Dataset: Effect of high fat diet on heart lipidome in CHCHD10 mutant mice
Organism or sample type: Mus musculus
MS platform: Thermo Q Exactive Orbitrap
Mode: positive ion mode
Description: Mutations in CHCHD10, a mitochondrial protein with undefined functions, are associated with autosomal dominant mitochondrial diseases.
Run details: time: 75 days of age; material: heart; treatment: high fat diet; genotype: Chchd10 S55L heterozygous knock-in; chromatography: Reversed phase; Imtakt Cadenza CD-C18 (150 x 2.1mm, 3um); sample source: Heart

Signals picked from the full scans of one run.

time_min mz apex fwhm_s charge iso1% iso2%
24.00 948.7994 1.4e8 22 1 70 -
24.02 927.7397 6.7e6 7 1 66 -
24.04 975.8184 1.7e7 20 - - -
24.06 808.7375 9.5e6 10 1 50 14
24.08 950.8144 2.4e8 10 1 66 26
24.08 886.7845 7.8e7 10 1 62 21
24.08 860.7690 6.2e7 8 1 63 21
24.08 834.7532 2.4e7 10 1 60 17
24.08 912.7991 1.9e7 10 1 74 -
24.08 955.7697 7.5e6 7 1 48 -
24.10 924.7991 6.0e8 10 1 68 -
24.10 929.7544 1.5e7 6 1 66 21
24.10 1008.8930 1.4e7 8 1 75 -
24.10 1000.8306 1.0e7 12 1 74 -
24.10 994.8772 9.0e6 10 1 83 -
24.12 976.8302 4.3e7 8 1 66 -
24.14 913.8902 7.0e6 6 1 79 -
24.14 899.8755 6.7e6 7 - - -
24.16 829.7971 2.1e8 8 1 54 16
24.16 970.8780 4.8e7 14 - - -
24.16 905.7547 2.7e7 17 1 58 -
24.16 828.7906 1.2e7 6 - - -
24.18 822.7534 1.3e8 12 1 59 19
24.18 549.4868 6.7e6 7 1 24 -
24.20 900.7998 3.0e9 13 1 65 -
24.20 984.8939 5.2e7 16 1 84 -
24.20 575.5027 3.0e7 12 - - -
24.20 796.7376 1.8e7 12 1 52 -
24.22 874.7846 2.9e9 12 1 61 19
24.22 944.8624 4.8e7 13 1 70 -
24.22 601.5182 4.2e7 11 1 46 -
24.22 971.8812 3.1e7 16 - - -
24.22 857.7589 1.1e7 10 1 83 -
24.24 848.7689 7.4e8 13 1 58 19
24.24 918.8462 1.7e7 16 1 52 -
24.24 901.7285 8.9e6 14 - - -
24.24 875.7165 7.1e6 11 - - -
24.24 551.5032 6.4e6 11 1 25 -
24.26 958.8776 6.0e7 14 1 64 -
24.26 576.5062 1.3e7 12 - - -
24.26 578.5220 7.9e6 12 - - -
24.28 933.8639 1.2e7 16 - - -
24.28 883.7719 9.8e6 13 - - -
24.30 879.7397 1.9e7 17 1 61 -
24.32 853.7258 6.5e6 6 1 49 -
24.34 996.8934 6.2e6 11 1 86 -
24.36 926.8149 3.7e8 17 1 67 -
24.36 1010.9092 8.9e6 12 1 81 -
24.38 952.8304 2.1e8 11 1 70 -
24.38 888.8002 1.5e8 8 1 62 20
24.38 862.7848 9.6e7 10 1 58 19
24.38 914.8152 5.3e7 10 1 70 30
24.38 836.7691 3.6e7 7 1 52 20
24.38 931.7707 9.0e6 10 1 59 -
24.38 810.7534 8.5e6 8 1 51 28
24.40 978.8460 3.9e7 11 1 70 28
24.40 1004.8600 6.8e6 8 1 62 -
24.46 972.8937 4.3e7 16 1 65 -
24.48 603.5341 6.8e7 12 1 40 11
24.48 986.9098 5.5e7 14 1 70 28
24.50 961.8976 4.1e7 16 1 36 -
24.50 947.8822 3.0e7 16 - - -
24.50 902.7216 1.8e7 16 1 64 -
24.50 876.7291 1.3e7 12 - - -
24.50 903.7458 9.0e6 12 - - -
24.52 577.5184 5.3e7 12 1 51 11
24.54 902.8155 2.8e9 13 1 66 22
24.54 876.8004 2.8e9 13 1 61 20
24.54 928.8304 3.1e8 16 1 67 -
24.56 850.7847 9.6e8 11 1 57 18
24.56 960.8933 6.0e7 14 - - -
24.56 881.7560 1.8e7 18 1 55 -
24.56 551.5029 1.5e7 11 1 41 -
24.56 908.8086 1.3e7 11 1 76 -
24.56 948.8852 1.1e7 14 - - -
24.58 946.8780 4.5e7 16 - - -
24.58 934.8769 2.4e7 13 1 69 22
24.60 824.7690 7.3e7 12 1 60 17
24.60 907.7707 2.4e7 20 1 56 -
24.60 920.8617 1.8e7 13 1 74 24
24.68 954.8462 1.0e8 12 1 63 -
24.68 980.8616 2.5e7 12 1 65 -
24.68 910.8212 2.2e7 13 1 66 -
24.70 890.8159 1.2e8 11 1 66 22
24.70 916.8310 6.4e7 11 1 66 27
24.70 884.8051 1.3e7 12 1 60 -
24.70 858.7899 9.7e6 10 1 58 -
24.72 864.8005 6.4e7 10 1 60 18
24.72 942.8457 9.1e6 12 1 81 -
24.74 838.7840 7.7e6 11 1 58 22
24.78 886.8213 1.6e7 10 1 58 15
24.80 369.3511 3.5e7 8 1 30 4
24.80 860.8056 2.6e7 8 1 63 16
24.82 930.8462 4.8e8 11 1 67 23
24.82 956.8612 6.1e7 17 1 69 -
24.82 690.6173 2.7e7 8 1 57 13
24.82 834.7893 1.1e7 10 1 62 -
24.82 935.8005 9.8e6 13 - - -
24.84 1014.9395 1.1e7 11 1 80 25
24.84 1000.9246 8.3e6 13 1 89 -
24.86 904.8311 1.8e9 13 1 66 22
24.86 988.9244 4.8e7 13 1 63 26
24.86 974.9094 3.9e7 12 1 67 23
24.86 910.7867 1.5e7 17 - - -
24.88 605.5497 3.0e7 12 1 47 10
24.88 948.8927 2.3e7 11 1 75 24
24.88 936.8376 1.1e7 24 1 83 -
24.90 878.8159 9.7e8 12 1 61 20
24.90 962.9080 3.1e7 11 1 63 23
24.90 579.5345 1.2e7 10 1 38 -
24.94 852.8001 8.6e7 11 1 58 20
24.98 909.7851 2.5e7 17 - - -
24.98 883.7714 1.4e7 14 1 57 20
25.00 912.8353 1.9e7 14 1 70 -
25.00 938.8518 1.6e7 14 1 66 -
25.00 982.8763 1.5e7 19 1 58 -
25.04 369.3511 3.0e7 8 - - -
25.04 944.8617 1.4e7 11 1 74 -
25.04 666.6175 1.4e7 8 1 44 12
25.06 918.8466 4.0e7 11 1 71 28
25.06 892.8314 3.5e7 8 1 63 21
25.06 834.7897 1.1e7 8 1 57 -
25.12 589.5548 9.5e6 8 1 39 -
25.14 862.8212 6.2e7 10 1 62 18
25.14 888.8367 2.5e7 10 1 63 17
25.14 563.5393 1.7e7 8 1 40 -
25.16 958.8779 6.5e7 10 1 65 26
25.16 836.8055 3.9e7 7 1 58 18
25.16 984.8932 1.5e7 11 1 77 -
25.18 932.8623 2.1e8 10 1 65 24
25.18 937.8167 9.0e6 11 - - -
25.23 906.8469 2.9e8 8 1 62 20
25.25 911.8014 1.4e7 10 1 60 20
25.25 990.9400 7.7e6 8 1 61 22
25.27 880.8308 3.6e7 8 1 63 19
25.27 940.8672 1.0e7 12 1 69 -
25.29 914.8519 9.5e6 11 1 69 -
25.35 946.8774 1.0e7 11 1 65 -
25.37 920.8620 9.7e6 10 1 62 23
25.39 369.3512 1.9e7 8 1 29 4
25.45 890.8525 1.8e7 10 1 64 20
25.45 986.9094 1.5e7 11 1 67 -
25.45 916.8682 7.3e6 10 1 70 18
25.47 864.8370 3.2e7 8 1 61 19
25.47 960.8938 2.9e7 10 1 67 26
25.47 591.5707 7.7e6 10 1 47 12
25.47 869.7923 6.2e6 8 1 58 17
25.53 934.8781 2.5e7 8 1 66 25
25.63 1195.1241 1.0e7 8 1 89 39
25.79 892.8688 7.6e6 9 1 67 21
27.55 786.5995 1.9e7 6 1 48 -
27.55 810.5993 9.2e6 6 1 52 25
27.55 758.5686 8.4e6 6 1 44 -
27.55 788.6137 7.8e6 6 1 44 12
27.57 782.5685 7.5e6 5 1 48 -
